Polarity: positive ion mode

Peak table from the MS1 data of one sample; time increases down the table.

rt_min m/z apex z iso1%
4.76 128.955 4.7e1 - -
4.76 549.129 2.9e1 - -
4.77 344.242 3.3e1 - -
4.79 102.017 1.7e1 - -
4.79 574.255 1.5e1 - -
4.79 112.023 1.5e1 - -
4.80 436.050 1.7e1 - -
4.82 757.971 5.2e1 - -
4.82 130.014 1.7e1 - -
4.83 130.970 5.6e1 - -
4.84 429.045 1.9e1 - -
4.85 855.070 7.3e1 - -
4.85 854.065 7.1e1 - -
4.85 147.048 4.4e1 - -
4.85 678.037 3.3e1 - -
4.85 815.122 3.1e1 - -
4.85 826.070 3.2e1 - -
4.85 209.153 3.0e1 - -
4.86 1263.240 6.1e1 - -
4.86 797.060 1.9e1 - -
4.87 1541.283 7.7e1 - -
4.87 1594.192 4.9e1 - -
4.87 1596.218 4.2e1 1 56
4.87 813.116 3.8e1 - -
4.89 648.029 3.5e1 - -
4.89 810.070 1.8e1 - -
4.89 789.145 1.5e1 - -
4.90 348.069 5.3e1 - -
4.91 626.246 6.5e1 - -
4.92 339.063 1.6e1 - -
4.93 321.046 3.2e1 - -
4.94 141.963 3.3e1 - -
4.96 401.126 2.9e1 - -
4.96 607.129 2.5e1 - -
4.96 355.102 6.1e1 - -
4.96 128.955 4.5e1 - -
4.97 113.968 5.6e1 - -
4.97 597.145 1.7e1 - -
4.98 182.187 6.3e1 - -
4.99 102.017 1.7e1 - -
